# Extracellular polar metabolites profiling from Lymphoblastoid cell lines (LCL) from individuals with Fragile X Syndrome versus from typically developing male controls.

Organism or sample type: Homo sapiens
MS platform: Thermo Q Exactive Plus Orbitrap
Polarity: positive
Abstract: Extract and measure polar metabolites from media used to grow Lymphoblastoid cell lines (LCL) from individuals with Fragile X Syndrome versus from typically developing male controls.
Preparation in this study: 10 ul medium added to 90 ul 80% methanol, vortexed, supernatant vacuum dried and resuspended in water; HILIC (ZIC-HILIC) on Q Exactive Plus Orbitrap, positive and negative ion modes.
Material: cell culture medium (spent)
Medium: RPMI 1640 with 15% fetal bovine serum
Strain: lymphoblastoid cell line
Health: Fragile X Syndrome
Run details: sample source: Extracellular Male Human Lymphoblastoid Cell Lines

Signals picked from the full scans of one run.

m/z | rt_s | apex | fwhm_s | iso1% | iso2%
116.962 | 315 | 3.7e4 | 19 | - | -
130.154 | 315 | 3.4e4 | 13 | - | -
94.040 | 315 | 3.4e4 | 9 | - | -
186.076 | 316 | 5.8e4 | 27 | - | -
157.994 | 316 | 4.4e4 | 7 | - | -
168.138 | 316 | 3.1e4 | 6 | - | -
186.124 | 316 | 3.0e4 | 7 | - | -
195.061 | 318 | 5.7e4 | 10 | - | -
358.233 | 318 | 5.1e4 | 20 | - | -
206.048 | 318 | 5.0e4 | 19 | - | -
229.012 | 318 | 4.0e4 | 10 | - | -
208.064 | 319 | 2.1e5 | 21 | - | -
485.198 | 319 | 9.8e4 | 9 | - | -
426.075 | 319 | 5.3e4 | 10 | - | -
261.121 | 319 | 4.7e4 | 10 | - | -
172.097 | 321 | 1.4e5 | 49 | - | -
176.066 | 321 | 9.9e4 | 17 | - | -
213.123 | 321 | 6.2e4 | 28 | - | -
284.124 | 321 | 5.0e4 | 16 | - | -
165.062 | 322 | 8.3e4 | 16 | - | -
358.222 | 322 | 6.1e4 | 14 | - | -
271.072 | 322 | 6.0e4 | 17 | - | -
187.108 | 322 | 5.8e4 | 21 | - | -
210.112 | 322 | 5.2e4 | 24 | - | -
76.356 | 322 | 4.4e4 | 9 | - | -
258.108 | 324 | 2.6e5 | 16 | - | -
192.065 | 324 | 2.3e5 | 14 | - | -
151.097 | 324 | 1.1e5 | 21 | - | -
201.976 | 324 | 1.1e5 | 20 | - | -
157.061 | 324 | 9.2e4 | 13 | - | -
137.071 | 324 | 7.5e4 | 33 | - | -
103.087 | 324 | 6.0e4 | 39 | - | -
326.192 | 324 | 5.8e4 | 7 | - | -
348.237 | 324 | 4.7e4 | 10 | - | -
146.154 | 324 | 4.6e4 | 36 | - | -
114.980 | 324 | 4.4e4 | 16 | - | -
178.035 | 324 | 4.0e4 | 21 | - | -
192.944 | 324 | 3.7e4 | 13 | - | -
269.124 | 325 | 2.6e5 | 11 | - | -
292.043 | 325 | 1.2e5 | 13 | - | -
183.113 | 325 | 1.2e5 | 17 | - | -
280.090 | 325 | 1.1e5 | 14 | - | -
98.060 | 325 | 1.0e5 | 30 | - | -
343.093 | 325 | 9.8e4 | 11 | - | -
709.513 | 325 | 9.0e4 | 57 | - | -
204.087 | 325 | 8.9e4 | 24 | - | -
144.096 | 325 | 6.7e4 | 17 | - | -
382.111 | 325 | 5.8e4 | 7 | - | -
193.095 | 325 | 5.3e4 | 11 | - | -
99.100 | 325 | 4.9e4 | 19 | - | -
156.007 | 325 | 4.8e4 | 10 | - | -
170.117 | 325 | 4.6e4 | 20 | - | -
251.017 | 325 | 4.6e4 | 13 | - | -
236.149 | 325 | 3.8e4 | 21 | - | -
144.113 | 325 | 3.1e4 | 13 | - | -
107.967 | 326 | 2.1e5 | 21 | - | -
262.165 | 326 | 2.0e5 | 21 | - | -
221.092 | 326 | 1.5e5 | 14 | - | -
709.196 | 326 | 1.1e5 | 17 | 35 | -
222.087 | 326 | 6.3e4 | 17 | - | -
450.210 | 326 | 5.3e4 | 7 | - | -
213.160 | 326 | 4.0e4 | 24 | - | -
154.134 | 326 | 4.0e4 | 30 | - | -
228.123 | 326 | 4.0e4 | 9 | - | -
319.116 | 328 | 3.9e5 | 13 | 14 | 38
203.081 | 328 | 1.2e5 | 17 | - | -
236.124 | 328 | 1.0e5 | 17 | - | -
357.087 | 328 | 6.8e4 | 14 | - | -
236.055 | 328 | 6.5e4 | 14 | - | -
202.212 | 328 | 4.9e4 | 20 | - | -
214.971 | 328 | 3.3e4 | 10 | - | -
341.098 | 329 | 2.3e5 | 16 | - | -
492.122 | 329 | 9.5e4 | 20 | - | -
370.233 | 329 | 7.2e4 | 14 | - | -
132.056 | 329 | 6.1e4 | 13 | - | -
181.014 | 329 | 5.8e4 | 36 | - | -
111.044 | 329 | 5.1e4 | 33 | - | -
132.981 | 329 | 5.0e4 | 37 | - | -
106.053 | 329 | 4.8e4 | 30 | - | -
163.133 | 329 | 4.8e4 | 34 | - | -
176.092 | 331 | 8.7e4 | 20 | - | -
258.991 | 331 | 8.5e4 | 9 | - | -
99.067 | 331 | 5.1e4 | 13 | - | -
220.133 | 332 | 6.0e4 | 10 | - | -
192.138 | 332 | 3.8e4 | 19 | - | -
145.108 | 332 | 3.6e4 | 19 | - | -
198.112 | 332 | 3.4e4 | 10 | - | -
291.116 | 334 | 2.4e5 | 21 | - | -
89.108 | 334 | 1.1e5 | 26 | - | -
83.086 | 334 | 6.5e4 | 21 | - | -
184.206 | 334 | 5.7e4 | 11 | - | -
246.153 | 334 | 4.8e4 | 13 | - | -
116.082 | 334 | 4.7e4 | 16 | - | -
165.077 | 334 | 4.5e4 | 39 | - | -
226.107 | 334 | 3.5e4 | 10 | - | -
152.070 | 335 | 3.0e5 | 28 | - | -
129.055 | 335 | 6.2e4 | 46 | - | -
200.201 | 335 | 5.5e4 | 41 | - | -
128.028 | 335 | 4.5e4 | 7 | - | -
101.116 | 335 | 4.2e4 | 7 | - | -
244.097 | 336 | 3.5e5 | 37 | - | -
227.102 | 336 | 2.0e5 | 27 | - | -
261.121 | 336 | 1.2e5 | 21 | - | -
206.127 | 336 | 1.1e5 | 16 | - | -
184.060 | 336 | 9.1e4 | 20 | - | -
270.018 | 336 | 7.1e4 | 10 | - | -
105.037 | 336 | 6.5e4 | 6 | - | -
182.058 | 336 | 6.4e4 | 16 | - | -
236.072 | 336 | 6.3e4 | 23 | - | -
183.149 | 336 | 5.6e4 | 24 | - | -
160.983 | 336 | 5.5e4 | 10 | - | -
101.060 | 336 | 5.3e4 | 34 | - | -
160.152 | 336 | 5.0e4 | 30 | - | -
758.220 | 336 | 3.7e4 | 13 | - | -
106.086 | 338 | 3.8e5 | 7 | - | -
186.087 | 338 | 2.5e5 | 18 | - | -
164.070 | 338 | 1.8e5 | 14 | - | -
268.022 | 338 | 1.7e5 | 17 | - | -
177.058 | 338 | 1.4e5 | 13 | - | -
186.112 | 338 | 9.0e4 | 16 | - | -
434.137 | 338 | 6.2e4 | 17 | - | -
208.118 | 338 | 6.2e4 | 21 | - | -
216.066 | 338 | 5.4e4 | 9 | - | -
277.284 | 339 | 2.1e5 | 13 | - | -
169.097 | 339 | 1.3e5 | 21 | - | -
234.072 | 339 | 1.1e5 | 10 | - | -
403.425 | 339 | 7.7e4 | 41 | - | -
71.050 | 339 | 7.2e4 | 54 | - | -
178.108 | 339 | 6.0e4 | 13 | - | -
172.975 | 339 | 3.8e4 | 10 | - | -
339.045 | 341 | 1.9e5 | 18 | - | -
151.144 | 341 | 1.7e5 | 6 | - | -
190.050 | 341 | 1.3e5 | 9 | - | -
145.049 | 341 | 9.1e4 | 10 | - | -
191.081 | 341 | 9.0e4 | 7 | - | -
304.299 | 341 | 5.9e4 | 9 | - | -
140.986 | 342 | 3.8e5 | 33 | - | -
85.029 | 342 | 2.6e5 | 21 | - | -
171.076 | 342 | 2.2e5 | 24 | - | -
133.107 | 342 | 1.7e5 | 14 | - | -
132.117 | 342 | 1.6e5 | 11 | - | -
86.105 | 342 | 1.5e5 | 7 | - | -
322.088 | 342 | 1.5e5 | 9 | - | -
86.090 | 342 | 1.1e5 | 13 | - | -
86.085 | 342 | 7.0e4 | 13 | - | -
104.037 | 342 | 6.5e4 | 41 | - | -
317.064 | 344 | 2.5e5 | 18 | - | -
215.040 | 344 | 1.1e5 | 23 | - | -
152.032 | 344 | 1.0e5 | 14 | - | -
97.065 | 344 | 9.8e4 | 7 | - | -
324.140 | 344 | 9.5e4 | 26 | - | -
210.079 | 344 | 9.4e4 | 17 | - | -
360.085 | 344 | 8.4e4 | 10 | - | -
380.072 | 344 | 6.0e4 | 18 | - | -
160.097 | 345 | 3.9e5 | 18 | - | -
307.044 | 345 | 2.4e5 | 16 | - | -
272.070 | 345 | 2.1e5 | 20 | - | -
358.090 | 345 | 2.0e5 | 14 | - | -
303.056 | 345 | 1.5e5 | 20 | - | -
171.138 | 345 | 9.1e4 | 44 | - | -
181.053 | 345 | 8.5e4 | 17 | - | -
110.097 | 345 | 7.0e4 | 33 | - | -
79.042 | 346 | 3.9e5 | 17 | - | -
412.155 | 346 | 1.7e5 | 18 | - | -
288.191 | 346 | 1.6e5 | 18 | - | -
174.112 | 346 | 1.2e5 | 38 | - | -
414.207 | 346 | 9.8e4 | 10 | - | -
70.073 | 346 | 8.6e4 | 8 | - | -
337.072 | 348 | 1.8e5 | 8 | - | -
175.071 | 348 | 1.4e5 | 18 | - | -
86.103 | 348 | 1.1e5 | 13 | - | -
325.038 | 349 | 2.6e5 | 27 | - | -
357.002 | 349 | 2.0e5 | 10 | - | -
280.139 | 349 | 1.9e5 | 14 | - | -
130.165 | 349 | 1.6e5 | 11 | - | -
151.058 | 349 | 1.5e5 | 11 | - | -
190.155 | 349 | 1.1e5 | 18 | - | -
87.027 | 351 | 3.1e5 | 16 | - | -
176.139 | 351 | 1.8e5 | 16 | - | -
332.330 | 351 | 1.2e5 | 53 | - | -
235.080 | 352 | 1.5e5 | 23 | - | -
144.081 | 353 | 2.8e5 | 14 | - | -
158.040 | 353 | 1.1e5 | 24 | - | -
151.055 | 353 | 9.9e4 | 11 | - | -
159.091 | 355 | 3.9e5 | 14 | - | -
273.121 | 355 | 3.0e5 | 14 | - | -
249.061 | 355 | 2.2e5 | 16 | - | -
276.107 | 355 | 1.4e5 | 13 | - | -
320.298 | 355 | 1.3e5 | 20 | - | -
155.054 | 355 | 1.3e5 | 10 | - | -
200.184 | 355 | 1.1e5 | 26 | - | -
355.028 | 355 | 1.0e5 | 6 | - | -
210.196 | 355 | 7.6e4 | 56 | - | -
118.102 | 356 | 3.3e5 | 14 | - | -
194.022 | 356 | 2.1e5 | 11 | - | -
227.079 | 356 | 1.5e5 | 10 | - | -
377.010 | 356 | 1.4e5 | 10 | - | -
262.128 | 356 | 1.2e5 | 10 | - | -
177.134 | 356 | 1.0e5 | 10 | - | -
445.164 | 356 | 9.3e4 | 9 | - | -
132.081 | 358 | 1.6e5 | 23 | - | -
708.510 | 358 | 1.3e5 | 66 | - | -
247.004 | 358 | 1.3e5 | 13 | - | -
128.071 | 358 | 1.1e5 | 27 | - | -
130.065 | 358 | 1.0e5 | 17 | - | -
164.092 | 358 | 8.5e4 | 13 | - | -
104.037 | 358 | 6.1e4 | 13 | - | -
485.289 | 359 | 1.0e5 | 53 | - | -
152.070 | 359 | 8.4e4 | 19 | - | -
502.315 | 359 | 7.7e4 | 39 | - | -
234.144 | 359 | 7.3e4 | 10 | - | -
197.100 | 359 | 7.2e4 | 16 | - | -
304.299 | 359 | 7.0e4 | 17 | - | -
248.149 | 361 | 3.1e5 | 16 | - | -
189.087 | 361 | 1.6e5 | 17 | - | -
236.073 | 361 | 8.7e4 | 11 | - | -
140.107 | 361 | 7.7e4 | 40 | - | -
175.090 | 361 | 5.5e4 | 40 | - | -
103.087 | 362 | 8.2e4 | 6 | - | -
178.035 | 362 | 5.1e4 | 16 | - | -
163.123 | 362 | 3.9e4 | 10 | - | -
100.051 | 363 | 1.9e5 | 14 | - | -
146.980 | 363 | 1.7e5 | 43 | - | -
157.076 | 363 | 1.7e5 | 24 | - | -
110.060 | 363 | 9.0e4 | 46 | - | -
334.222 | 363 | 7.0e4 | 17 | - | -
175.086 | 363 | 6.8e4 | 23 | - | -
110.097 | 363 | 6.5e4 | 46 | - | -
164.128 | 363 | 4.0e4 | 10 | - | -
150.091 | 363 | 3.5e4 | 7 | - | -
313.175 | 363 | 3.4e4 | 13 | - | -
169.058 | 365 | 1.3e5 | 13 | - | -
166.107 | 365 | 1.1e5 | 13 | - | -
758.219 | 365 | 5.2e4 | 25 | - | -
138.128 | 365 | 3.2e4 | 6 | - | -
156.987 | 365 | 3.1e4 | 19 | - | -
112.089 | 365 | 3.0e4 | 12 | - | -
303.166 | 365 | 3.0e4 | 13 | - | -
208.118 | 366 | 4.0e5 | 22 | 12 | -
258.108 | 366 | 2.7e5 | 22 | - | -
137.082 | 366 | 1.1e5 | 42 | - | -
160.983 | 366 | 9.7e4 | 42 | - | -
519.370 | 366 | 9.2e4 | 46 | - | -
186.061 | 366 | 8.8e4 | 14 | - | -
200.103 | 366 | 7.9e4 | 14 | - | -
165.139 | 366 | 6.3e4 | 30 | - | -
174.076 | 366 | 5.8e4 | 14 | - | -
101.060 | 366 | 5.5e4 | 43 | - | -
161.092 | 366 | 5.1e4 | 12 | - | -
232.118 | 366 | 4.3e4 | 14 | - | -
116.119 | 366 | 2.9e4 | 19 | - | -
160.108 | 368 | 2.9e5 | 13 | - | -
240.959 | 368 | 7.7e4 | 10 | - | -
241.993 | 368 | 6.9e4 | 10 | - | -
157.170 | 368 | 6.6e4 | 32 | - | -
166.046 | 368 | 6.4e4 | 46 | - | -
121.040 | 368 | 5.6e4 | 36 | - | -
203.081 | 368 | 5.2e4 | 20 | - | -
167.118 | 368 | 4.3e4 | 10 | - | -
184.072 | 368 | 3.9e4 | 13 | - | -
191.092 | 368 | 3.4e4 | 13 | - | -
203.183 | 368 | 2.7e4 | 12 | - | -
199.063 | 369 | 1.3e5 | 13 | - | -
220.011 | 369 | 1.1e5 | 14 | - | -
169.097 | 369 | 8.3e4 | 26 | - | -
114.128 | 369 | 7.8e4 | 45 | - | -
185.027 | 369 | 7.6e4 | 13 | - | -
113.111 | 369 | 7.2e4 | 16 | - | -
169.076 | 369 | 6.3e4 | 20 | - | -
145.076 | 369 | 4.5e4 | 14 | - | -
136.062 | 369 | 4.1e4 | 19 | - | -
168.138 | 369 | 3.9e4 | 14 | - | -
115.954 | 369 | 3.7e4 | 19 | - | -
147.076 | 371 | 3.4e5 | 16 | - | -
186.076 | 371 | 2.9e5 | 19 | - | -
222.097 | 371 | 2.7e5 | 16 | - | -
119.016 | 371 | 2.2e5 | 16 | - | -
266.074 | 371 | 2.2e5 | 19 | - | -
131.085 | 371 | 1.5e5 | 46 | - | -
166.064 | 371 | 5.3e4 | 45 | - | -
250.079 | 371 | 4.6e4 | 13 | - | -
244.092 | 372 | 2.1e5 | 13 | - | -
144.065 | 372 | 1.4e5 | 24 | - | -
267.155 | 372 | 1.3e5 | 16 | - | -
129.139 | 372 | 1.0e5 | 27 | - | -
163.098 | 372 | 1.0e5 | 49 | - | -
186.112 | 372 | 8.1e4 | 16 | - | -
326.377 | 372 | 4.8e4 | 33 | - | -
184.889 | 372 | 4.3e4 | 22 | - | -
178.086 | 374 | 2.9e5 | 17 | - | -
157.061 | 374 | 1.4e5 | 14 | - | -
126.055 | 374 | 1.1e5 | 42 | - | -
134.117 | 374 | 7.3e4 | 49 | - | -
417.376 | 374 | 6.6e4 | 46 | - | -
83.086 | 374 | 5.5e4 | 39 | - | -
245.082 | 374 | 4.4e4 | 12 | - | -
172.112 | 374 | 3.9e4 | 12 | - | -
124.041 | 375 | 1.1e5 | 42 | - | -
173.071 | 375 | 9.0e4 | 25 | - | -
167.093 | 375 | 7.5e4 | 42 | - | -
709.513 | 375 | 7.5e4 | 39 | - | -
132.107 | 375 | 5.4e4 | 9 | - | -
164.082 | 375 | 5.3e4 | 38 | - | -
190.050 | 375 | 5.0e4 | 22 | - | -
169.072 | 375 | 4.6e4 | 7 | - | -
94.045 | 375 | 4.3e4 | 17 | - | -
154.912 | 375 | 4.2e4 | 23 | - | -
155.093 | 375 | 3.4e4 | 14 | - | -
87.044 | 376 | 1.1e5 | 14 | - | -
120.066 | 376 | 8.1e4 | 14 | - | -
208.133 | 376 | 4.1e4 | 19 | - | -
136.043 | 376 | 3.9e4 | 20 | - | -
100.040 | 376 | 3.9e4 | 10 | - | -
230.113 | 378 | 2.3e5 | 19 | - | -
224.112 | 378 | 1.7e5 | 25 | - | -
193.118 | 378 | 8.0e4 | 13 | - | -
295.128 | 378 | 4.4e4 | 16 | - | -
123.067 | 378 | 3.6e4 | 14 | - | -
240.142 | 378 | 3.5e4 | 14 | - | -
126.077 | 378 | 3.3e4 | 12 | - | -
428.275 | 379 | 1.2e5 | 48 | - | -
168.065 | 379 | 1.0e5 | 48 | - | -
144.927 | 379 | 1.0e5 | 35 | - | -
226.012 | 379 | 8.6e4 | 17 | - | -
185.165 | 379 | 8.3e4 | 33 | - | -
205.131 | 379 | 7.6e4 | 14 | - | -
166.097 | 379 | 6.8e4 | 45 | - | -
130.097 | 379 | 6.7e4 | 38 | - | -
148.087 | 379 | 6.7e4 | 36 | - | -
246.094 | 379 | 6.6e4 | 26 | - | -
217.068 | 379 | 5.4e4 | 23 | - | -
184.108 | 379 | 4.6e4 | 23 | - | -
122.006 | 379 | 4.2e4 | 29 | - | -
120.972 | 379 | 3.3e4 | 7 | - | -
134.081 | 379 | 3.1e4 | 9 | - | -
267.058 | 381 | 2.6e5 | 14 | - | -
168.077 | 381 | 7.4e4 | 23 | - | -
186.944 | 381 | 5.4e4 | 25 | - | -
227.113 | 381 | 4.0e4 | 19 | - | -
150.077 | 382 | 1.9e5 | 20 | - | -
198.017 | 382 | 1.0e5 | 49 | - | -
89.071 | 382 | 9.4e4 | 55 | - | -
141.051 | 382 | 6.2e4 | 43 | - | -
388.341 | 382 | 5.1e4 | 27 | - | -
154.086 | 382 | 4.8e4 | 23 | - | -
194.067 | 382 | 4.4e4 | 10 | - | -
289.040 | 382 | 3.6e4 | 9 | - | -
164.067 | 384 | 3.8e5 | 86 | - | -
115.964 | 384 | 2.3e5 | 67 | - | -
261.144 | 384 | 1.3e5 | 25 | - | -
186.008 | 384 | 5.1e4 | 35 | - | -
153.041 | 384 | 4.6e4 | 14 | - | -
227.086 | 384 | 4.6e4 | 13 | - | -
74.024 | 385 | 3.0e5 | 14 | - | -
152.057 | 385 | 1.7e5 | 16 | - | -
174.039 | 385 | 7.0e4 | 12 | - | -
200.201 | 385 | 5.1e4 | 33 | - | -
218.986 | 385 | 4.6e4 | 10 | - | -
113.060 | 385 | 3.4e4 | 20 | - | -
158.129 | 387 | 4.0e5 | 23 | - | -
178.107 | 387 | 9.5e4 | 27 | - | -
154.097 | 387 | 8.9e4 | 45 | - | -
197.005 | 387 | 6.5e4 | 14 | - | -
212.084 | 387 | 4.6e4 | 22 | - | -
171.076 | 387 | 4.4e4 | 16 | - | -
130.154 | 387 | 3.9e4 | 9 | - | -
86.084 | 387 | 3.7e4 | 13 | - | -
202.118 | 387 | 3.7e4 | 17 | - | -
156.994 | 387 | 2.9e4 | 9 | - | -
127.050 | 388 | 3.1e5 | 16 | - | -
131.118 | 388 | 1.6e5 | 58 | - | -
89.108 | 388 | 9.5e4 | 49 | - | -
313.175 | 388 | 4.8e4 | 19 | - | -
186.124 | 388 | 4.5e4 | 27 | - | -
203.052 | 388 | 4.4e4 | 12 | - | -
214.118 | 388 | 3.6e4 | 16 | - | -
192.061 | 388 | 3.3e4 | 9 | - | -
203.183 | 388 | 3.1e4 | 9 | - | -
175.023 | 389 | 1.9e5 | 13 | - | -
117.960 | 389 | 9.4e4 | 45 | - | -
221.074 | 389 | 8.1e4 | 16 | - | -
216.084 | 389 | 7.9e4 | 13 | - | -
339.264 | 389 | 6.0e4 | 46 | - | -
216.049 | 389 | 5.3e4 | 14 | - | -
98.984 | 389 | 5.2e4 | 16 | - | -
198.112 | 389 | 3.9e4 | 19 | - | -
140.118 | 391 | 1.9e5 | 24 | - | -
154.134 | 391 | 8.3e4 | 38 | - | -
273.048 | 391 | 7.7e4 | 12 | - | -
202.042 | 391 | 6.3e4 | 10 | - | -
220.040 | 391 | 5.8e4 | 19 | - | -
181.097 | 391 | 5.7e4 | 20 | - | -
216.098 | 391 | 5.7e4 | 16 | - | -
118.093 | 391 | 5.2e4 | 9 | - | -
218.139 | 391 | 4.6e4 | 42 | - | -
107.061 | 391 | 4.4e4 | 7 | - | -
192.138 | 391 | 4.3e4 | 38 | - | -
304.299 | 391 | 4.0e4 | 9 | - | -
285.200 | 391 | 3.9e4 | 19 | - | -
140.071 | 391 | 3.9e4 | 19 | - | -
